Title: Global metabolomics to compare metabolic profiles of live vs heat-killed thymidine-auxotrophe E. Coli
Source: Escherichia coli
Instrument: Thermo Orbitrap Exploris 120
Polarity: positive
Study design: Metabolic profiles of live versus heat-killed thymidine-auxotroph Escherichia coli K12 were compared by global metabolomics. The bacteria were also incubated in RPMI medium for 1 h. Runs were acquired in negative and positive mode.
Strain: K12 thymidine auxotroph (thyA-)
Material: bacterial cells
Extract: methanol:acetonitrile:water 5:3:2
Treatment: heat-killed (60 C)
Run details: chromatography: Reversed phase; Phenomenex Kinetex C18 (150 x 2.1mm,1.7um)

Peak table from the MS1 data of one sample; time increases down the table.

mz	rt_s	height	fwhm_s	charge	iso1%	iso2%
115.123	174	3.5e4	5	-	-	-
318.845	174	3.4e4	16	-	-	-
141.983	175	3.1e5	79	-	-	-
140.996	175	2.3e5	72	-	-	-
455.218	175	1.6e5	14	1	27	-
434.244	175	4.7e4	9	-	-	-
306.819	175	4.6e4	20	-	-	-
664.492	175	2.9e5	14	1	50	-
445.269	175	1.1e5	3	1	31	-
111.018	175	8.4e4	9	-	-	-
457.350	175	3.5e4	4	-	-	-
674.461	175	3.4e4	2	-	-	-
376.319	175	2.1e5	2	1	24	-
354.337	175	1.2e5	2	1	21	-
692.514	175	8.9e4	3	-	-	-
399.395	175	4.7e4	2	-	-	-
336.326	175	3.6e4	2	-	-	-
316.848	176	8.2e4	24	-	-	-
257.168	176	3.4e4	28	-	-	-
408.308	176	2.8e5	2	1	26	-
226.180	176	1.8e5	2	-	-	-
431.384	176	8.1e4	2	-	-	-
578.382	176	7.3e4	4	1	41	-
714.496	176	4.1e4	3	-	-	-
228.196	176	9.4e4	2	-	-	-
209.154	176	4.2e4	2	-	-	-
577.447	176	3.5e4	9	-	-	-
527.371	177	4.9e4	6	-	-	-
462.852	177	4.0e4	18	-	-	-
755.558	177	3.8e4	5	-	-	-
328.321	177	1.1e5	3	1	19	-
208.119	177	3.8e4	3	-	-	-
628.500	177	4.6e4	2	-	-	-
158.092	177	4.1e4	7	-	-	-
452.395	177	3.5e4	4	-	-	-
183.124	177	3.4e4	8	-	-	-
175.098	178	1.0e5	1	-	-	-
133.033	178	7.8e4	5	-	-	-
636.424	178	6.5e4	4	1	40	-
754.493	178	4.7e4	6	-	-	-
